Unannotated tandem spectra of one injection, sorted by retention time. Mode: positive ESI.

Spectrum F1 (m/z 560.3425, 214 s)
560.346	327
479.043	216
442.899	211
441.318	281
425.070	205
410.128	292
393.274	227
302.682	216
287.135	214
279.185	262
245.105	230
221.156	227
219.120	232
199.128	308
193.066	251
191.125	327
177.109	327
153.057	251
147.062	262
133.088	1000
121.070	278
89.062	260

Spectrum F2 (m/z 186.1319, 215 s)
186.132	1000
168.974	35
167.105	78
167.008	131
163.938	35
163.144	83
163.118	436
145.100	131
127.973	128
127.090	249
121.067	75
116.964	94
100.959	134
99.971	125

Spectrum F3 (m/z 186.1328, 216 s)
186.131	1000
181.938	268
169.086	65
163.114	598
145.931	536
145.106	412
141.960	241
103.055	330
99.062	258

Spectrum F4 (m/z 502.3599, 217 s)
502.360	606
500.338	178
486.343	148
485.326	1000
469.245	101
457.310	101
447.154	107
307.210	120
303.274	116
282.191	130
278.177	133
253.142	126
229.136	142
219.117	108
205.144	152
203.911	107
161.121	125
133.087	199
130.093	130
117.091	114
103.078	219
101.064	128

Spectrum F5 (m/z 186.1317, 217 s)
186.134	1000
170.025	166
163.971	134
163.116	759
146.105	153
145.103	597
143.956	86
130.068	146
127.096	95
105.931	99

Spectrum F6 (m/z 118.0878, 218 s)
118.110	249
118.088	1000
117.089	110

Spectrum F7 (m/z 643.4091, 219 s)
641.337	311
640.158	500
636.932	257
636.395	315
634.878	261
626.353	441
547.339	306
411.180	523
365.134	288
360.934	311
356.835	369
330.238	293
284.164	360
254.136	378
243.122	351
225.127	279
212.047	311
177.114	455
177.101	365
169.047	360
153.049	320
133.083	1000

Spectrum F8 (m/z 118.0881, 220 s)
118.088	1000
101.062	215

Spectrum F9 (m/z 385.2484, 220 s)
385.243	1000
367.269	70
365.196	64
351.201	51
334.215	53
332.193	58
321.219	41
321.107	56
309.187	47
308.195	52
307.185	46
285.177	51
257.151	61
248.110	70
230.202	58
210.139	52
189.112	50
175.119	126
141.089	58
130.094	48
116.072	65
111.081	74

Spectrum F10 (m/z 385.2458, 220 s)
385.244	1000
351.204	31
350.212	80
339.136	37
319.192	36
307.190	52
305.182	28
290.194	25
269.116	29
262.202	26
237.137	62
235.094	29
193.126	46
191.121	30
187.104	41
177.111	25
175.118	187
169.091	31
158.091	80
130.098	63
116.079	38
112.084	77

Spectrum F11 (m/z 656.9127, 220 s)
656.920	324
655.341	446
654.168	399
648.384	271
593.332	286
504.273	260
459.268	260
459.046	315
413.288	280
412.230	321
348.174	262
336.182	274
316.202	239
272.133	251
268.149	248
255.049	251
253.168	297
240.126	239
225.172	239
225.130	411
177.115	697
133.087	1000

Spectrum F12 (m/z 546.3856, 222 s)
546.388	1000
544.395	211
544.191	150
530.382	197
530.294	138
529.356	713
526.313	164
516.275	152
371.872	152
365.255	136
342.150	166
249.166	173
213.143	174
192.102	181
191.130	235
183.147	150
162.945	152
148.102	133
147.100	339
133.088	176
103.075	755
89.062	174

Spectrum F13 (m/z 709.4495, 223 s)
709.452	1000
707.366	229
704.411	259
678.876	232
506.348	239
458.298	222
425.923	222
383.295	335
370.264	305
370.162	232
325.129	239
281.101	281
263.089	249
261.106	229
260.155	241
193.050	399
186.123	219
177.108	325
159.088	249
147.101	261
133.080	310
89.061	283

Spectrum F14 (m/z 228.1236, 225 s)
228.123	1000
212.166	168
211.010	83
194.146	105
187.959	45
186.962	90

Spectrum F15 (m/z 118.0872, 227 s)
118.088	1000
107.894	27

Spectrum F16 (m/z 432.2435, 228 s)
430.315	135
414.229	342
413.094	167
397.251	137
374.200	155
373.192	344
363.209	132
311.220	217
300.677	242
274.051	145
235.116	185
228.165	249
228.122	197
217.083	142
203.053	180
193.047	1000
172.119	190
150.025	145
149.032	332
125.100	219
95.051	180
80.950	219

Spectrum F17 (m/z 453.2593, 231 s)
451.154	266
450.170	347
383.207	157
382.242	168
364.238	219
361.106	252
337.218	187
327.154	176
305.156	176
301.138	176
290.924	182
279.150	195
261.025	255
238.078	228
237.073	190
194.052	182
193.055	1000
159.103	209
147.099	201
103.076	301
90.974	187
87.046	233

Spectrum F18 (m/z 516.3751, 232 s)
516.369	1000
501.373	461
500.349	552
499.348	514
458.004	216
431.160	345
389.698	232
380.189	204
365.249	270
335.173	354
320.189	207
316.111	201
296.128	201
211.142	229
205.148	232
190.112	207
179.142	204
179.003	301
147.100	257
134.089	401
117.091	207
103.081	254

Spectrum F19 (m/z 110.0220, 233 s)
110.023	1000
107.252	400
99.353	45
99.014	490
98.514	389
89.509	362
82.996	321

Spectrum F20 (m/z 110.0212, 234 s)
110.022	1000
99.948	184
90.984	56

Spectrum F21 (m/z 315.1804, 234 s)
315.182	1000
303.162	237
281.067	60
271.211	180
271.128	212
259.123	285
206.017	269
189.129	374
179.105	120
163.158	253
151.120	130
149.060	408

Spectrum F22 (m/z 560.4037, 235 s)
560.398	1000
545.387	224
543.383	834
531.227	247
510.001	320
505.190	227
427.285	276
427.190	267
407.254	265
391.213	311
345.205	253
318.144	233
307.217	291
288.117	227
235.069	235
220.168	265
189.124	259
185.126	238
133.085	276
115.042	302
103.075	529
101.057	215

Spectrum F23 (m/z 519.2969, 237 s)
519.296	368
516.370	398
513.761	283
510.767	260
495.747	293
482.253	280
481.270	250
463.201	299
436.189	293
420.710	266
371.247	250
365.816	280
364.725	250
343.148	250
342.126	253
315.057	263
313.179	411
237.071	694
229.119	303
207.127	339
193.051	1000
162.086	243

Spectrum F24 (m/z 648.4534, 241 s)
648.455	1000
642.860	172
631.474	247
631.428	241
630.332	146
619.317	209
524.812	159
509.228	127
504.963	124
480.345	161
467.285	127
425.045	127
314.165	147
309.224	147
307.236	134
250.172	129
211.067	125
199.044	172
133.086	251
105.059	167
101.056	141
89.063	262

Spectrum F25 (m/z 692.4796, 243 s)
692.478	1000
690.196	471
686.892	487
682.696	266
676.445	234
675.461	532
661.307	310
610.298	260
597.360	240
496.779	225
441.032	316
355.206	244
335.178	313
298.187	244
293.066	279
277.098	320
269.140	269
189.041	253
187.147	285
130.086	234
115.074	332
103.079	301

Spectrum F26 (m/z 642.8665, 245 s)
640.395	223
639.812	250
626.352	163
624.064	230
546.352	221
448.126	193
414.210	202
400.136	154
392.718	218
353.210	175
282.110	149
281.104	338
278.198	416
265.162	225
250.170	195
238.134	166
215.142	205
193.049	336
188.102	250
133.085	1000
104.047	193
89.109	209

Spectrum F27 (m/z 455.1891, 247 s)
455.192	1000
440.298	98
439.292	123
375.112	87
365.163	88
363.246	83
349.989	81
349.102	58
323.215	75
322.017	68
309.757	74
309.141	83
286.968	60
265.174	85
261.182	74
237.077	102
194.054	89
194.004	72
193.047	119
183.113	97
133.083	87
101.101	102

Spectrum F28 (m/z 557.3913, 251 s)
518.150	291
515.049	320
434.300	212
417.083	170
412.252	304
390.252	177
371.236	216
353.229	1000
351.210	297
308.217	183
271.220	268
241.127	177
228.116	598
225.079	311
219.158	203
213.154	340
175.043	212
161.132	333
161.116	242
133.085	281
104.048	314
96.052	301

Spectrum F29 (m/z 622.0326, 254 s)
622.031	1000
568.622	21
559.013	21
558.015	29
540.005	68
537.004	23
475.994	38
455.989	30
413.977	53
393.967	53
376.959	20
373.971	37
356.936	21
350.942	20
331.951	23
289.942	46
287.949	42
269.937	30
266.996	19
246.920	38
229.923	35
133.087	19

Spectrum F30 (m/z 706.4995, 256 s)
706.492	1000
699.452	162
690.345	171
671.100	165
631.266	160
494.182	150
490.325	177
442.901	162
423.334	148
400.255	179
373.197	531
335.097	156
309.231	175
288.201	210
287.130	150
279.142	173
233.177	200
191.125	162
177.111	204
153.095	246
133.082	252
102.065	204

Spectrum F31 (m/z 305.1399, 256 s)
305.137	1000
303.230	273
287.201	445
263.130	294
257.191	227
251.181	269
241.154	340
222.156	328
220.138	361
219.099	252
200.141	126
187.169	349
171.150	240
163.036	84
155.087	357
144.064	349
121.103	361

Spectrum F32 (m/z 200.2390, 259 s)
200.236	1000
184.206	64
183.141	105
176.958	81
159.965	107
158.963	55
135.963	75
107.083	73
92.906	18

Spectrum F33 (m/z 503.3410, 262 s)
447.227	701
336.172	664
296.203	560
295.151	754
269.187	634
267.167	589
263.188	537
251.187	552
238.165	604
231.136	754
228.126	530
220.094	962
201.127	537
195.119	754
189.174	649
185.129	612
181.060	932
177.113	1000
133.090	791
117.090	522
89.061	828
88.024	776

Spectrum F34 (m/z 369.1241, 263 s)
350.208	225
323.225	201
323.087	345
313.185	138
306.082	194
305.068	1000
288.214	133
287.159	154
260.120	164
259.124	740
257.109	159
244.090	162
241.194	147
227.180	154
212.114	180
186.088	126
173.094	166
171.110	138
145.186	155
143.109	199
121.100	164
89.054	131

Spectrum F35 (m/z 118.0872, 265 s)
118.088	1000
117.025	187

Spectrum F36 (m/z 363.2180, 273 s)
363.214	1000
361.192	136
347.181	68
333.233	73
321.886	21
321.066	74
317.280	88
317.183	55
276.932	55
257.223	56
256.102	70
254.033	19
229.123	55
175.076	62
166.902	18
153.104	90

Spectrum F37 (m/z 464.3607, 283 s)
464.361	1000
462.352	145
427.334	143
426.117	212
423.187	154
407.212	150
407.132	212
404.273	146
400.330	143
381.180	158
373.271	173
358.215	233
310.153	166
278.153	158
272.991	279
249.177	170
211.051	141
178.063	224
146.081	168
138.038	191
100.072	152
89.059	195

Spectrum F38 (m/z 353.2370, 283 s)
337.200	237
305.030	174
301.178	219
299.201	445
291.230	269
289.214	1000
273.218	217
273.194	211
272.206	176
271.205	273
269.192	198
253.292	200
243.199	190
233.122	217
233.027	182
230.200	180
222.152	174
211.155	211
209.138	178
193.120	217
166.071	172
135.116	200

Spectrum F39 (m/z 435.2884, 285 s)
418.257	586
415.272	363
397.233	322
389.273	413
388.223	1000
371.261	785
371.204	248
370.208	653
361.185	306
341.214	355
305.206	603
275.143	843
273.216	628
241.135	611
205.159	297
191.183	653
181.122	595
169.099	975
161.121	661
145.017	372
139.059	644
100.110	488

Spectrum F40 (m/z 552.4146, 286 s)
552.414	1000
536.380	69
474.254	54
462.375	53
350.652	60
345.203	103
341.120	50
312.041	59
309.214	67
301.139	53
285.111	56
270.246	70
254.210	69
229.124	59
207.109	87
190.153	62
183.171	51
165.167	85
140.046	59
133.107	62
110.036	59
89.063	51

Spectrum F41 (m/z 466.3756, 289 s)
466.373	1000
464.394	12
464.356	14
463.813	14
449.335	11
448.371	15
424.155	12
405.304	19
375.341	13
374.332	32
359.208	13
330.300	101
323.213	11
300.285	16
298.189	19
287.681	12
286.274	44
276.155	14
220.151	17
210.226	12
176.129	44
161.132	11

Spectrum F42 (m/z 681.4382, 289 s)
679.419	58
678.421	78
490.222	22
400.253	27
387.244	23
387.200	22
386.227	81
385.108	21
360.215	36
359.222	102
359.174	26
347.216	52
346.202	153
345.201	1000
344.197	25
343.188	162
341.193	24
333.209	21
323.201	25
193.054	23
177.116	21
89.059	24

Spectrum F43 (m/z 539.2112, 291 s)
539.212	1000
501.293	183
492.362	136
451.137	134
396.307	131
394.689	125
361.222	145
357.199	114
339.939	120
330.102	131
311.165	158
303.100	130
300.025	137
298.097	156
284.141	120
245.068	114
241.185	213
191.136	166
144.100	130
133.090	153
133.081	130
95.084	142

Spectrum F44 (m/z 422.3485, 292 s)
422.346	1000
420.342	183
420.278	80
410.126	122
404.280	150
403.249	66
402.179	169
399.164	84
378.258	42
374.322	171
367.123	113
361.230	106
345.247	127
295.243	70
254.162	187
242.264	175
242.244	209
242.210	129
239.151	140
231.202	120
221.122	106

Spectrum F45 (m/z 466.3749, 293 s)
466.373	1000
464.392	34
464.352	111
459.255	50
419.348	35
414.309	39
413.321	44
396.314	37
391.261	43
373.269	34
345.172	38
315.267	50
298.182	35
264.184	42
243.249	53
242.242	63
241.175	33
229.156	40
226.254	39
210.218	35
177.098	46
101.065	56

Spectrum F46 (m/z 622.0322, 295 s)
622.025	1000
620.432	734
559.014	33
532.372	42
488.352	156
475.990	42
454.248	32
453.248	196
452.247	605
451.238	48
444.326	102
401.310	72
393.971	61
373.259	35
332.171	49
331.176	66
288.148	47
287.145	187
272.144	47
243.124	101
149.023	33
133.088	39

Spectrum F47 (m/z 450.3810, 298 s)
450.379	1000
448.071	6
436.294	6
431.328	8
407.334	6
385.194	7
339.028	8
321.137	8
284.177	7
283.140	7
267.209	6
256.267	17
256.006	6
241.161	6
225.014	7
213.237	32
212.237	282
208.030	7
191.118	7
183.176	8
157.107	7

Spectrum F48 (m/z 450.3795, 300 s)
450.382	1000
435.328	204
409.349	150
407.331	542
343.093	96
261.185	151
255.211	81
247.169	159
243.215	83
235.174	169
233.188	110
219.176	298
215.179	261
213.240	86
212.240	275
201.165	310
191.144	77
189.165	111
187.145	167
177.168	117
175.152	78
159.125	91

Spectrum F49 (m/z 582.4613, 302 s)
582.459	1000
579.345	259
570.308	229
519.350	246
507.070	302
489.093	332
487.221	276
411.716	296
383.207	282
376.221	867
375.227	266
300.215	345
283.151	329
243.145	329
231.248	335
221.134	236
219.068	339
191.123	319
171.141	521
143.110	282
133.096	266
103.074	233

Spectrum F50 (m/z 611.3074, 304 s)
611.302	1000
609.359	253
591.368	76
579.137	126
578.140	171
577.132	507
572.197	65
525.209	87
429.125	245
423.201	207
385.090	311
357.199	132
341.066	133
317.199	112
237.073	254
228.127	64
194.051	140
193.050	380
149.031	101
133.091	119
115.070	98
103.080	69

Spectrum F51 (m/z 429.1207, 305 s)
429.117	1000
411.281	56
403.108	55
397.170	26
386.097	60
385.137	36
385.091	210
359.082	72
341.065	120
340.220	28
335.153	27
298.046	30
291.160	34
274.995	24
263.070	25
254.247	50
237.073	47
228.086	23
220.069	27
193.050	122
191.153	23
157.087	25

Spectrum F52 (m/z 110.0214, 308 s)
99.017	220
98.514	1000
97.516	189
89.509	187

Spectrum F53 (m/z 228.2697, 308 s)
228.270	1000
213.043	155
211.156	82
211.129	46
188.160	141
163.945	112
156.088	138
145.930	82
125.166	14
109.101	42
95.084	119

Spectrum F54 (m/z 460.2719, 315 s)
460.267	666
442.228	44
441.330	37
419.000	35
416.213	314
415.212	1000
339.728	40
316.040	43
295.118	105
281.137	272
266.113	38
233.189	46
198.134	36
147.064	144
135.083	324
131.071	36
129.054	40
120.087	56
119.086	829
117.089	36
108.089	39
91.055	42

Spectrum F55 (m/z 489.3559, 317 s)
469.339	413
454.347	326
438.239	286
423.152	612
407.356	665
407.326	339
407.294	401
406.353	1000
320.133	422
311.209	267
285.180	292
219.176	481
214.165	276
212.238	379
189.159	317
187.145	301
177.117	273
159.116	422
147.099	273
119.088	491
95.084	317
89.061	363

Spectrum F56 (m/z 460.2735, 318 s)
458.333	366
458.309	418
444.249	366
441.350	376
435.214	418
425.303	387
415.293	387
415.206	1000
407.258	737
379.169	412
363.199	547
362.334	371
329.259	418
321.816	608
317.217	387
313.142	433
281.136	433
261.134	376
231.175	691
224.125	521
122.104	423
105.069	474

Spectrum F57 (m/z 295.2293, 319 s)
295.231	839
277.215	1000
276.700	192
276.229	192
257.196	229
241.199	330
237.977	224
208.091	169
193.123	327
175.108	218
165.132	244
161.135	212
151.115	292
147.135	284
135.085	221
131.085	192
125.099	542
119.083	238
113.095	261
111.080	175
109.063	226
107.084	238

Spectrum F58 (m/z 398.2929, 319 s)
396.285	432
381.313	189
381.119	405
379.300	135
361.235	608
361.192	250
359.226	1000
357.826	365
357.206	547
353.242	493
352.124	453
351.200	250
341.141	453
317.242	399
298.070	209
289.172	513
283.178	723
176.128	790
169.120	622
149.133	689
131.085	574

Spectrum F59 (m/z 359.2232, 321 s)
359.224	1000
357.272	89
357.229	281
357.198	234
339.197	107
329.166	54
325.241	64
320.814	49
319.222	101
305.047	61
299.207	62
271.123	40
270.122	21
255.198	60
251.066	80
211.148	73
204.930	34
199.131	67
193.125	78
163.080	73
162.138	94

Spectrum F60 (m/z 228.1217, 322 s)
228.119	1000
218.838	25
209.191	68
199.128	67
187.043	75
157.090	90
135.949	89
124.990	62
110.073	70
95.091	147

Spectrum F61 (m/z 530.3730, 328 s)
514.365	315
512.351	342
487.247	397
404.320	470
388.773	338
374.330	333
364.739	324
325.169	306
307.190	329
303.153	320
267.049	397
263.186	438
257.090	489
233.073	466
228.125	1000
226.092	644
213.152	425
175.102	356
162.119	365
147.099	306
133.083	310
101.072	379

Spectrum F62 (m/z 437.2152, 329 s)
437.215	1000
435.233	91
435.126	116
421.307	159
403.195	260
399.250	151
399.199	116
397.143	107
375.157	114
349.156	112
334.676	132
309.076	149
305.215	107
299.137	192
291.142	105
271.203	231
268.050	99
246.149	221
203.178	130
195.147	182
175.141	138
95.085	126

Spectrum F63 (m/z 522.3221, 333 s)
522.316	271
519.814	91
519.265	96
504.387	91
502.329	104
501.356	85
483.297	88
482.300	215
481.297	1000
481.223	93
463.018	107
457.324	91
441.305	184
369.205	87
349.121	108
340.214	85
339.191	115
327.215	135
317.216	94
292.221	93
133.090	96
95.084	94

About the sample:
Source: Homo sapiens
Acquired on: maXis
Preparation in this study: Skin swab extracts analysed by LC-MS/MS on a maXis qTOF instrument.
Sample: material: skin swab extract
Data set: skin swabs
MassIVE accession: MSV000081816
